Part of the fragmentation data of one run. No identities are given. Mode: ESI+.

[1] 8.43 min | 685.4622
685.4625;100 683.4496;6 682.4388;2 504.3431;2 391.2419;3 373.2295;2 335.2203;4 327.2261;2 317.2043;2 311.2928;4 233.1730;2 184.0729;5

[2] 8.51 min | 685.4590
685.4611;100 683.4097;2 506.3601;2 391.2439;4 373.2284;3 353.2276;3 337.2762;4 336.2231;3 335.2158;2 311.2917;5 184.0711;7

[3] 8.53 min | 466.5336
466.5345;100 339.2144;5 325.2012;3 242.2877;3 184.0730;4

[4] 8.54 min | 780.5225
780.5240;78 777.5134;2 764.5098;2 722.4744;4 721.4664;6 598.4854;3 597.4819;7 575.4938;3 186.1257;2 185.0751;5 184.0732;100 146.9810;9 124.9972;3 86.0963;2

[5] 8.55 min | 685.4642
685.4637;100 683.4494;7 683.4026;3 682.4517;2 403.7766;2 398.3643;3 389.2306;2 353.2246;3 333.2063;3 327.2248;5 317.2059;2 312.2946;2 311.2908;4 184.0742;5

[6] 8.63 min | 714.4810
714.4800;100 711.4659;3 710.9460;3 573.4503;3 335.2308;2 312.3009;3 311.2964;3 184.0723;19

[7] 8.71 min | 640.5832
640.5869;27 312.2967;8 311.2928;32 284.2657;18 283.2619;100 256.2356;8 255.2305;37 184.0748;2

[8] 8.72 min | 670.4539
670.4538;100 668.6218;2 667.6082;1 667.4343;1 563.3750;1 447.2962;2 311.2848;1 309.2838;2 283.2603;2 184.0736;2

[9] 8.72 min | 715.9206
714.3936;5 577.5116;5 573.4777;6 521.5118;19 520.5034;33 502.4963;7 282.2787;10 280.1918;5 266.2765;5 265.2701;16 264.2680;100 252.2663;14 205.0869;7 204.0857;69 186.0753;57 184.0727;91 168.0648;19 144.0641;41 138.0542;34 127.0420;5 126.0541;34 84.0442;5

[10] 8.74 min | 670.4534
670.4543;100 668.4138;1 667.6037;1 667.4332;1 667.3940;1 505.3257;1 447.2944;2 389.2438;1 311.2920;1 310.2804;1 309.2763;1 283.2623;1 280.1801;1 226.9478;1 184.0712;1 117.0906;1

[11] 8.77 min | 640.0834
640.0819;25 312.2986;5 311.2921;31 284.2664;16 283.2621;100 256.2358;5 255.2303;38 184.0746;2

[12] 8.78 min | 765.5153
765.5135;100 762.4924;4 761.9797;2 753.5068;2 711.4183;2 629.5468;3 622.5069;2 621.4885;5 605.4537;3 587.4270;2 578.5137;3 577.5114;8 563.4977;2 389.3155;2 288.9199;2 185.0741;4 184.0724;98 164.0072;4 146.9772;3 86.0964;3

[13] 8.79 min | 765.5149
765.5150;100 763.5625;2 763.4903;2 762.4789;2 629.5477;2 625.4792;2 621.4809;5 587.4613;2 585.4881;3 578.5232;2 577.5184;7 185.0779;4 184.0727;98 146.9797;2 145.1015;2 124.9992;4 86.0955;2

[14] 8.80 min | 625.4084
625.4035;7 623.0278;24 622.0255;100 558.0126;3 541.0074;2 540.0036;11 477.9859;4 475.9908;3 393.9700;2

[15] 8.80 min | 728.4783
728.4774;52 726.1598;2 725.8289;3 725.5296;2 699.9911;2 682.4836;4 390.2759;4 340.2896;7 339.2898;22 337.2693;4 308.2982;2 292.2969;2 185.0774;4 184.0723;100 164.0075;2 124.9982;3 86.0966;2

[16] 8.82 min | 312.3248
312.3249;100 88.0746;23

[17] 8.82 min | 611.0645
611.0645;100 389.2484;3 283.2632;5 200.9529;3 87.0488;4

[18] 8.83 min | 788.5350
788.5341;15 605.5461;3 603.5300;2 185.0757;5 184.0721;100

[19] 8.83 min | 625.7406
625.7416;26 624.0316;22 623.0276;100 622.0240;97 559.0120;3 558.0137;4 541.0073;8 540.0017;15 478.9889;3 477.9888;7 475.9887;4 455.9854;4 415.9730;3 413.9727;3 393.9692;3 289.9399;2 283.2628;4 125.9894;2

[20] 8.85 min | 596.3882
596.3895;100 447.2905;3 418.2527;4 389.2557;4 233.1763;4 184.0724;7

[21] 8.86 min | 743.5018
743.4992;73 741.5231;3 741.4604;3 739.9672;3 718.1340;2 708.4600;3 604.5330;3 603.5289;7 601.5127;2 583.4692;2 339.2918;3 185.0773;8 184.0723;100 157.1003;3 146.9823;3

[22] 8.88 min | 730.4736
730.4729;26 728.4764;20 727.4589;2 587.5404;3 573.4823;2 340.2913;2 339.2887;18 337.2722;4 185.0746;6 184.0720;100 124.9995;3

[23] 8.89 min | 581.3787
581.3791;100 447.2860;5 421.2472;4 330.8977;4 240.9159;5

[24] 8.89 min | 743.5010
743.4972;70 741.4996;3 741.4357;3 709.4682;4 708.9572;9 708.4637;16 603.5291;12 585.4836;3 282.2736;3 185.0751;4 184.0718;100 184.0271;4

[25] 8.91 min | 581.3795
581.3777;100 382.8335;3 330.8853;6 308.9025;3 240.9160;4

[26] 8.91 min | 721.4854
721.4847;100 719.4613;2 718.4567;6 718.1301;4 687.4529;4 686.9418;5 686.4415;12 681.4818;6 585.4863;4 583.4911;3 578.5128;2 577.5220;3 561.5248;3 490.8069;4 311.2917;2 226.9490;3 185.0774;4 184.0720;58 164.0064;5 146.9810;3

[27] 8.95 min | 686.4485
686.4514;100 684.4470;27 684.3759;5 684.1033;15 683.7720;16 683.4428;39 563.3774;9 561.3568;6 506.3306;8 505.3296;8 447.2929;7 389.2444;7 375.2069;6 353.2332;6 349.1961;6 339.2799;8 319.2230;7 313.1965;6 312.2913;6 311.2894;8 184.0707;10 117.0904;5

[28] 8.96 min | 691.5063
691.5054;100 689.7850;2 689.4868;10 689.1122;3 688.7731;2 688.4778;6 688.4195;1 621.4246;1 563.3777;2 505.3328;1 503.3123;1 447.2980;2 409.2526;6 389.2469;2 354.2312;2 353.2278;6 339.2897;1 311.2940;4 310.2772;1 309.2764;1 184.0725;4 117.0909;1

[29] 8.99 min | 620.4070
620.4065;82 617.4558;4 558.0109;31 541.0051;12 540.0018;100 478.9863;4 477.9834;38 475.9894;18 457.9762;5 455.9865;16 416.9506;5 415.9700;11 413.9760;16 393.9677;19 373.9612;5 353.9576;4 352.9431;3 351.9562;7 331.9521;11 320.2903;5 290.9219;3 289.9416;8

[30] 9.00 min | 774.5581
773.0214;12 772.5212;15 757.5504;5 756.5458;11 185.0751;6 184.0719;100

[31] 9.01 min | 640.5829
640.5810;36 312.2949;9 311.2916;34 284.2647;22 283.2616;100 256.2336;5 255.2300;40

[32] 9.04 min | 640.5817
640.5825;28 312.2944;8 311.2915;34 285.2686;3 284.2647;20 283.2610;100 256.2349;5 255.2300;34

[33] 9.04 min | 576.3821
576.3795;100 538.3034;4 537.3066;10 507.3608;2 184.0714;2

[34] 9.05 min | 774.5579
773.0193;14 772.5194;20 771.4886;2 757.5511;6 756.5485;10 185.0757;6 184.0718;100

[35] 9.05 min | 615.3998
615.4000;100 613.3741;3 613.0321;3 612.4039;3 520.5204;3 339.2466;3 330.2417;3 329.2440;3 283.2603;3 282.2797;4 265.2742;3 264.2645;16 204.0840;3 186.0752;6 144.0650;5 126.0534;3

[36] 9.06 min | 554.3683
554.3672;100 552.6904;4 552.3650;15 552.3223;6 552.0231;8 551.6260;9 551.3835;4 551.3245;8 226.9532;4

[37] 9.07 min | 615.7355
615.7338;100 612.4062;3 520.4986;4 349.1784;4 264.2661;9 204.0861;5 186.0737;5 144.0647;4

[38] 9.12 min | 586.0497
586.0505;100 451.2477;4 447.2842;4

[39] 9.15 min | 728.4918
728.4927;100 726.8311;1 726.4881;4 726.1622;3 725.8241;6 725.4916;7 725.1077;2 682.4701;1 621.4121;1 589.4774;3 588.5449;1 585.4812;3 505.3365;2 390.2733;1 341.3033;2 340.2907;3 339.2861;9 337.2690;4 277.2106;2 184.0715;31 164.0055;1 121.0991;1

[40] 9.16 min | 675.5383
675.5386;2 673.7657;4 673.4734;2 673.4233;4 650.0939;3 649.7681;2 649.4171;2 339.3437;2 338.3383;5 185.0756;4 184.0711;100 124.9981;2

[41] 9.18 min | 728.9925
728.9928;100 727.4717;19 726.8097;1 726.4905;3 726.1586;4 725.8281;6 725.4926;5 621.4260;1 589.4733;1 587.5367;1 586.4838;2 585.4896;3 505.3340;2 390.2740;2 341.3012;2 340.2913;3 339.2842;11 337.2699;2 252.8766;1 185.0724;2 184.0712;33 117.0904;1

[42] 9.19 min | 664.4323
664.4327;100 662.4424;3 661.7430;2 661.4554;6 311.2924;3 310.2807;3 309.2775;18 284.2634;4 283.2605;17

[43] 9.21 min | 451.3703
451.3716;100 198.9616;5

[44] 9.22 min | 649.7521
649.7542;100 647.4680;3 647.4056;5 646.7292;4 468.2764;3 348.8942;3 330.8825;3 283.2630;3 184.0737;7

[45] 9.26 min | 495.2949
495.2948;100 451.2401;2 226.9492;7 158.9614;12 90.9759;7

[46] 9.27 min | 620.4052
620.4052;82 617.7155;3 559.0106;4 558.0100;35 541.0023;11 539.9990;100 539.9178;3 477.9833;28 475.9853;24 457.9785;4 455.9816;19 415.9645;16 413.9689;10 393.9643;18 352.9367;4 351.9571;9 333.9450;4 331.9511;11 309.9488;5 291.9320;3 290.9213;5 289.9410;5

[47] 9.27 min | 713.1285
713.1260;100 711.4640;7 711.0974;5 710.6611;8 710.4544;5 312.2918;9 311.2884;23 262.2486;5 184.0705;25

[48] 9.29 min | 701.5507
699.4606;3 699.1259;4 698.7894;8 698.4518;18 698.1190;11 339.2883;4 226.9515;4 185.0735;5 184.0710;100 124.9995;2

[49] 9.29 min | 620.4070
620.4039;75 602.0137;5 558.0078;34 541.0024;11 539.9977;100 478.9842;5 477.9823;37 475.9908;18 457.9718;4 455.9820;20 415.9659;9 413.9719;11 393.9648;18 373.9570;5 353.9535;7 352.9412;3 351.9539;6 331.9505;8 329.9542;4 292.9205;4 289.9423;8 269.9347;4

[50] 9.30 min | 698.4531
698.4548;21 696.6439;5 312.2935;3 311.2903;14 185.0739;5 184.0706;100 124.9980;3 86.0954;2

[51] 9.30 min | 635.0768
635.0803;100 633.4354;6 632.4003;4 311.2885;20 283.2586;65 255.2348;13 226.9506;34 184.0668;4 175.1302;4 158.9622;11 90.9751;9

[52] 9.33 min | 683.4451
683.4417;100 681.7555;4 681.4200;7 681.0825;7 680.7604;7 398.3573;3 311.2903;9 283.2646;6 157.1233;4

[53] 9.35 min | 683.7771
683.7770;100 680.7511;4 398.3571;4 311.2916;5 283.2602;3

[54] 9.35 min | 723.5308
723.5299;40 699.4518;5 699.1056;5 698.7844;17 698.4563;20 698.1201;11 666.4764;8 665.4588;26 664.4600;70 542.4739;5 541.4705;26 540.4692;100 364.2519;4 359.2572;10 339.2841;8 337.2694;5 267.2072;5 185.0742;5 184.0715;18 164.0031;5 146.9802;15 105.0694;5

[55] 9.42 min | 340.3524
340.3523;100 338.3365;3 270.3110;1 88.0744;12 85.1014;1

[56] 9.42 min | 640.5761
640.5781;35 312.2929;7 311.2906;35 284.2618;16 283.2589;100 256.2311;6 255.2283;34

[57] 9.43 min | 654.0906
654.0891;100 652.5793;2 652.4007;3 651.7333;2 651.4088;4 635.8995;2 311.2912;9 298.2764;2 297.2722;9 284.2632;2 283.2565;7 269.2472;5 226.9464;2

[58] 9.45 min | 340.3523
340.3523;100 338.3409;3 88.0744;16

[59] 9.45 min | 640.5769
640.5772;36 312.2944;6 311.2891;33 284.2626;21 283.2589;100 256.2324;4 255.2282;33

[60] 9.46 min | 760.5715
760.5745;9 759.0169;3 758.5096;14 758.0103;29 757.5087;34 617.5041;2 185.0729;6 184.0704;100 146.9793;5

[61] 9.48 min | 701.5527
698.4506;3 339.2862;6 262.2492;3 226.9467;7 185.0729;5 184.0708;100

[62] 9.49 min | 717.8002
717.7986;100 715.4960;13 715.4495;8 714.4733;4 698.1136;3 577.5129;4 540.4702;5 467.3052;3 348.8871;3 330.8836;3 280.1894;4 243.9378;3 226.9470;4 184.0697;28

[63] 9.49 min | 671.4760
671.4736;100 669.7731;9 669.4308;24 669.3705;3 669.2679;2 669.0981;43 668.7650;37 668.4402;4 654.0864;3 557.3702;2 391.2378;6 336.2263;2 335.2138;14 184.0723;7

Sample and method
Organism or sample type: Mus musculus
Mass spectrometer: impact
Preparation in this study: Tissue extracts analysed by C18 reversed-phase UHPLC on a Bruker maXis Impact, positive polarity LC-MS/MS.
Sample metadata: material: uterus; treatment: GBS colonization; method: C18 RP-UHPLC positive maXis Impact
Accession: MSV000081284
